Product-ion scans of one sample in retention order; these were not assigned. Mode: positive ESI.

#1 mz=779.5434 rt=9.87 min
MAJOR at m/z 184.073	401.266.
MINOR at m/z 95.091	124.997	185.073	219.080	274.061	314.288	315.093	319.195	337.200	393.230	396.242	402.266	403.270	409.738	426.307	455.190	555.570	580.851	598.866	602.917.

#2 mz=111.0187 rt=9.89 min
MAJOR at m/z 78.002	83.994	88.003	89.001	91.007	97.008	99.011	106.013.
MINOR at m/z 78.998	85.083	87.000	88.026	88.078	97.998	100.008	101.008	111.021.

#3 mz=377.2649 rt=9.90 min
MAJOR at m/z 195.118	375.249	377.264.
MINOR at m/z 89.059	128.992	133.083	159.117	165.018	177.111	184.075	197.116	215.056	226.084	238.013	243.016	251.904	271.059	319.197	334.862	341.189	348.015	375.755.

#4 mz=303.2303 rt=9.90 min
MAJOR at m/z 303.233.
MINOR at m/z 107.083	113.052	117.069	119.084	133.098	136.120	145.102	159.120	162.908	177.167	185.133	207.987	216.853	221.155	229.110	229.864	233.151	238.074	285.215	301.126	301.213.

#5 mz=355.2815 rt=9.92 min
MAJOR at m/z 355.278.
MINOR at m/z 81.068	109.101	153.992	184.073	185.077	187.929	194.961	195.984	210.971	248.929	253.969	268.246	269.232	282.085	283.934	299.201	308.118	319.200	331.274	336.189	353.160.

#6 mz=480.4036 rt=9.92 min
MAJOR at m/z 480.406.
MINOR at m/z 81.068	85.028	86.096	129.093	148.921	157.013	161.130	203.102	222.956	239.128	264.263	297.086	299.055	301.057	342.176	358.838	369.224	395.348	447.407	449.390	478.334.

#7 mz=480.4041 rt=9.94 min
MAJOR at m/z 480.402.
MINOR at m/z 85.029	111.112	135.002	162.136	162.956	184.074	191.153	193.184	228.899	229.157	264.869	315.782	363.270	368.139	395.294	409.800	418.816	420.802	427.762	465.387	469.256.

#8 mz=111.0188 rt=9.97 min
MAJOR at m/z 78.999	87.004	88.005	97.009	100.012	106.017	109.018.
MINOR at m/z 77.998	79.019	84.001	88.996	90.946	92.998	93.073	96.012	97.997	98.008	99.014	111.022.

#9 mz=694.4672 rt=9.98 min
MAJOR at m/z 184.071	694.462.
MINOR at m/z 119.089	139.069	145.088	147.000	164.147	274.951	339.280	407.249	438.869	439.339	525.088	538.255	553.422	557.585	559.984	568.964	645.396	664.699	672.671	692.459.

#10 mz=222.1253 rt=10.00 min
MAJOR at m/z 172.095	194.116	222.125.
MINOR at m/z 80.949	91.053	93.066	98.975	117.066	123.111	125.089	131.002	141.930	149.017	158.013	158.972	163.036	164.033	179.108.

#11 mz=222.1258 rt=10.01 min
MAJOR at m/z 80.946	131.000	149.010	222.123.
MINOR at m/z 83.084	84.013	112.989	121.090	131.084	131.103	132.093	137.972	155.069	156.965	159.063	159.942	163.070	167.018	185.887	194.114	204.111	209.185.

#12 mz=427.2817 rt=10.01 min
MAJOR at m/z 427.280.
MINOR at m/z 130.046	139.965	195.022	207.982	212.102	214.000	229.101	243.837	293.172	293.759	371.095	371.754	385.888	394.314	394.932	409.354	420.895	424.775	425.279	425.309	425.352.

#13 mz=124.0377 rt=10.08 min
MAJOR at m/z 124.038.
MINOR at m/z 82.020	106.021	115.960	116.967.

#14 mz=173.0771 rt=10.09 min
MAJOR at m/z 130.063	133.928	173.078.
MINOR at m/z 132.955	170.022.

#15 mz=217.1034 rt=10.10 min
MAJOR at m/z 217.104.
MINOR at m/z 79.053	93.069	96.089	115.954	131.002	133.926	133.958	134.104	135.923	136.976	151.979	156.888	159.006	169.947	175.908	176.019	177.109.

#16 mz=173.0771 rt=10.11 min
MAJOR at m/z 173.078.
MINOR at m/z 128.106	130.058	133.931	148.949.

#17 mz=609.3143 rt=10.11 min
MAJOR at m/z 609.307.
MINOR at m/z 136.932	217.137	223.947	228.865	401.221	435.777	437.727	442.753	445.264	445.461	447.732	477.242	506.735	537.249	539.290	545.835	563.250	565.249	566.264	607.115	607.319.

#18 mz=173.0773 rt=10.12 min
MAJOR at m/z 173.076.
MINOR at m/z 132.886	133.910	133.973	137.952	149.939	153.045	155.972	169.976.

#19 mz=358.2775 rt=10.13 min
MAJOR at m/z 254.284	358.274.
MINOR at m/z 81.069	87.025	134.101	135.007	184.888	199.122	203.140	216.091	233.153	240.226	258.986	281.136	282.825	312.227	312.265	338.335	342.245	343.250	356.241	356.291.

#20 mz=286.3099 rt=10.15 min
MAJOR at m/z 261.890	286.309.
MINOR at m/z 95.084	123.008	126.033	131.030	135.118	198.918	202.868	210.883	219.013	230.872	232.181	233.861	243.883	243.999	244.112	257.267	268.096	269.928	276.073	284.709.

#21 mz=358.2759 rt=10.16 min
MAJOR at m/z 358.278.
MINOR at m/z 86.054	91.055	112.080	114.962	162.906	163.079	184.900	215.022	236.857	246.002	248.924	254.279	270.070	271.108	294.282	296.202	312.139	312.282	314.872	342.244	356.206.

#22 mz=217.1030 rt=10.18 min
MAJOR at m/z 217.104.
MINOR at m/z 92.050	92.902	110.912	115.999	116.982	137.961	151.944	152.140	153.938	164.995	174.956	176.023	176.951	192.911	195.070.

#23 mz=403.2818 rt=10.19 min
MAJOR at m/z 403.282.
MINOR at m/z 134.096	152.135	166.064	180.956	182.901	184.073	199.936	241.995	258.004	265.272	327.223	346.302	371.245	371.743	389.705	390.750	400.778	401.269	401.334	401.368	401.780.

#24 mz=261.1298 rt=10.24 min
MAJOR at m/z 261.128.
MINOR at m/z 95.082	137.102	138.881	187.928	199.023	218.079	235.159	241.934	259.283.

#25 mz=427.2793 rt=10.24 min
MAJOR at m/z 425.289	427.277.
MINOR at m/z 85.024	156.958	167.100	181.105	271.247	288.012	288.107	311.159	315.120	321.219	336.290	343.191	367.194	369.201	379.248	385.758	390.267	403.378	425.257	425.333.

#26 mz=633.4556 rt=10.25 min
MAJOR at m/z 633.456.
MINOR at m/z 121.029	202.080	254.094	265.268	301.925	304.262	309.180	320.109	327.167	329.047	353.267	415.240	435.707	438.314	466.725	504.357	521.173	575.143	575.416	630.510	631.357.

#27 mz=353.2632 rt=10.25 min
MAJOR at m/z 351.220	353.262.
MINOR at m/z 97.045	109.099	115.057	134.103	161.091	184.074	223.090	235.093	238.074	239.080	240.082	241.095	252.083	261.074	264.266	267.089	275.837	288.138	331.289	333.224.

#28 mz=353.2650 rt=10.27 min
MAJOR at m/z 351.226	353.267.
MINOR at m/z 131.088	159.117	180.174	181.196	184.071	201.055	218.961	239.080	248.069	251.085	252.122	264.272	282.085	313.284	321.924	329.153	335.173	343.794	347.205	351.701.

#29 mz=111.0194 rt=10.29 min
MAJOR at m/z 78.996	88.004	89.001	97.009	97.998	100.010	109.020.
MINOR at m/z 77.999	79.027	88.021	91.006	91.027	96.006	106.014.

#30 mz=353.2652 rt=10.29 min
MAJOR at m/z 351.227	353.262.
MINOR at m/z 104.019	109.099	135.115	145.103	184.072	193.082	217.052	228.979	239.076	239.119	240.092	264.266	264.877	294.126	331.310	332.258	345.813	347.007	351.099	351.157.

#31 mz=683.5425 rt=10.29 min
MAJOR at m/z 351.227	353.265.
MINOR at m/z 171.138	191.016	193.048	223.119	245.227	353.133	353.222	354.204	354.266	355.267	358.830	450.659	477.389	504.771	559.137	604.296	627.355	664.650	679.458	680.359.

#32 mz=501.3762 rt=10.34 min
MAJOR at m/z 501.374.
MINOR at m/z 85.030	97.101	111.119	129.066	136.912	174.078	184.000	236.965	266.056	343.292	363.706	364.160	371.257	379.166	388.908	447.717	464.283	469.666	485.326	499.299	499.349.

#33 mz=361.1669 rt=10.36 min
MAJOR at m/z 361.165.
MINOR at m/z 122.976	163.008	164.993	166.992	179.014	185.009	189.002	193.037	208.986	211.027	222.998	223.026	225.020	229.039	241.045	249.040	251.053	265.072	281.091	291.091	342.246.

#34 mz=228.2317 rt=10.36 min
MAJOR at m/z 81.070	97.097	98.972	105.035	133.999	159.093	163.922	178.002	179.977	218.027.

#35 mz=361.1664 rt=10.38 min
MAJOR at m/z 189.015	223.023	359.163	361.167.
MINOR at m/z 140.981	163.001	165.021	166.998	169.015	176.989	179.013	183.002	213.030	225.044	229.032	231.032	233.084	235.031	251.055	265.071	267.070	277.068.

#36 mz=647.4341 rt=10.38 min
MAJOR at m/z 343.192	344.198.
MINOR at m/z 186.076	345.208	349.220	361.204	362.209	647.424.

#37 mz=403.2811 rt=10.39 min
MAJOR at m/z 343.188	403.281.
MINOR at m/z 77.037	98.919	142.095	151.108	157.102	170.999	209.009	209.048	220.993	244.990	304.102	327.225	344.199	344.276	361.149	361.172	361.204	363.158	381.762	384.231.

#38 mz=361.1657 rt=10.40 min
MAJOR at m/z 176.990	189.000	199.008	201.008	203.021	223.025	229.040	263.060	361.163.
MINOR at m/z 111.014	151.092	193.050	208.041	208.069	213.012	225.028	235.020	241.043	249.039	283.060	342.242	359.238.

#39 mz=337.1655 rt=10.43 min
MAJOR at m/z 198.998	337.163.
MINOR at m/z 81.070	124.968	151.144	154.994	170.993	181.053	184.986	185.010	186.010	186.980	189.002	202.004	213.020	223.022	227.046	239.112	292.946	305.135	335.147	335.209.

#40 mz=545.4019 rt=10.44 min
MAJOR at m/z 545.397.
MINOR at m/z 80.946	127.150	136.963	165.010	184.078	187.047	209.038	211.100	227.066	297.950	343.122	367.899	408.947	409.771	427.969	436.219	452.052	457.233	468.046	487.280	530.353.

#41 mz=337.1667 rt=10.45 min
MAJOR at m/z 189.003	337.163.
MINOR at m/z 155.001	165.016	167.015	168.998	170.998	172.085	175.054	175.071	178.994	184.986	185.019	187.004	200.992	225.048	239.031	241.063	253.054	320.287	332.336	335.139.

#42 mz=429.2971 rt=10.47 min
MAJOR at m/z 427.302	429.296.
MINOR at m/z 116.049	121.063	152.995	185.127	197.093	203.176	242.088	251.200	267.285	286.803	314.275	324.280	325.270	339.214	339.746	369.296	376.275	387.025	395.101	427.252.

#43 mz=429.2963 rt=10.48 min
MAJOR at m/z 429.297.
MINOR at m/z 86.094	133.099	160.129	183.037	249.154	272.923	274.149	287.125	324.287	325.288	327.895	339.220	376.261	376.290	388.199	401.280	420.759	426.805	427.139	427.246	427.304.

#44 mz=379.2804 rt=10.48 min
MAJOR at m/z 379.280.
MINOR at m/z 156.891	163.025	179.082	182.994	193.075	228.204	237.118	244.100	251.024	256.954	270.807	285.915	288.122	307.843	321.205	322.212	336.288	337.832	338.828	345.196	376.776.

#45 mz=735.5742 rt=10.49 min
MAJOR at m/z 184.071	379.282	380.284	735.573.
MINOR at m/z 93.073	127.147	134.999	135.114	210.968	239.233	263.056	265.960	274.882	313.269	319.051	422.385	430.244	520.378	570.263	599.497	686.552	692.044.

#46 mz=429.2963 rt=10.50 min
MAJOR at m/z 427.301	429.298.
MINOR at m/z 109.099	115.956	123.042	124.120	140.069	153.130	165.109	177.079	222.030	265.166	274.117	369.756	371.250	391.163	404.268	417.243	426.710	426.795	427.121	427.239.

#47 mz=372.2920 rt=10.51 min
MAJOR at m/z 268.299	370.298	372.289.
MINOR at m/z 76.021	83.082	85.095	95.088	95.098	126.966	144.995	177.010	212.236	242.825	264.962	270.130	283.241	284.882	287.087	328.109	340.244	355.262	363.220.

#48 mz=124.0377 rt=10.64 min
MAJOR at m/z 124.038.
MINOR at m/z 78.030	80.046	83.057	96.043	97.065	102.946	115.965	116.959.

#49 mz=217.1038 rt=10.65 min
MAJOR at m/z 217.104.
MINOR at m/z 98.973	133.928	135.921	149.009	153.936	155.948	161.937	174.898	174.954	176.949	183.011	193.961.

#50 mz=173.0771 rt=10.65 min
MAJOR at m/z 173.077.
MINOR at m/z 86.097	124.981	130.055	131.920	133.929	137.964.

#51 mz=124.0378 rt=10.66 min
MAJOR at m/z 124.038.
MINOR at m/z 87.012	106.027	108.043	115.963	116.970	122.008.

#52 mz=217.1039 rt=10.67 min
MAJOR at m/z 133.926	217.104.
MINOR at m/z 80.945	159.092	161.127	171.943	174.110	174.133	174.958	194.962	194.992.

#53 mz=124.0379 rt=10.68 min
MAJOR at m/z 124.038.
MINOR at m/z 78.031	80.047	101.948	113.949	115.962	116.971	121.040.

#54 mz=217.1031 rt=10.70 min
MAJOR at m/z 217.100.
MINOR at m/z 81.066	90.975	115.037	133.932	135.932	159.000	160.088	174.960	175.107	195.991	215.082.

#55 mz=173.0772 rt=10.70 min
MAJOR at m/z 173.076.
MINOR at m/z 130.928	132.888	133.927	148.938	148.973	149.023	150.942	161.934.

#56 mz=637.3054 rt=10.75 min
MAJOR at m/z 581.245	637.304.
MINOR at m/z 117.067	163.016	227.046	239.045	337.022	343.179	363.975	393.085	394.081	405.300	458.097	469.126	470.115	475.975	525.180	581.194	581.322	582.247	618.404	619.437.

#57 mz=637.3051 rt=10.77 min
MAJOR at m/z 581.243	637.305.
MINOR at m/z 147.118	151.015	239.046	240.049	260.988	337.022	338.034	393.089	394.084	470.125	525.179	526.183	582.244	583.249.

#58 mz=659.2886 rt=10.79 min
MAJOR at m/z 659.286.
MINOR at m/z 116.967	148.120	260.234	267.883	275.961	351.072	370.371	386.698	454.763	477.371	482.751	519.257	520.855	530.183	583.216	595.041	638.303	639.345	656.354	657.390	657.452.

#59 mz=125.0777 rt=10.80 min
MAJOR at m/z 78.032	80.043	83.059	84.957	102.946	112.953	115.962.

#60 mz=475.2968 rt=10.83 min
MAJOR at m/z 251.048	307.110	363.171	419.234	475.297.
MINOR at m/z 97.102	154.892	198.026	238.127	266.153	281.994	307.078	325.133	344.250	360.837	364.178	419.100	421.245	434.318	436.654	461.539	473.202.

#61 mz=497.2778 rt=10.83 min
MAJOR at m/z 494.565	497.279.
MINOR at m/z 123.028	157.141	164.076	167.069	169.079	184.074	195.065	203.002	241.913	255.148	275.093	371.260	389.767	415.227	435.299	441.222	458.716	491.157	495.321	495.567.

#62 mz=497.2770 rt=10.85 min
MAJOR at m/z 497.278.
MINOR at m/z 253.987	266.964	279.939	298.963	333.140	357.024	360.193	392.036	407.188	431.099	441.217	450.093	454.121	467.126	472.140	477.302	494.324	494.570	495.227	495.325	495.560.

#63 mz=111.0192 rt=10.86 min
MAJOR at m/z 83.995	88.004	89.001	96.989	97.010	100.011	106.014.
MINOR at m/z 78.999	79.995	98.007	99.007	102.884	109.015	111.020.

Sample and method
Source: Mus musculus
Acquired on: Bruker impact HD (Q-TOF)
Sample: time: embryonic day 15.5
Dataset: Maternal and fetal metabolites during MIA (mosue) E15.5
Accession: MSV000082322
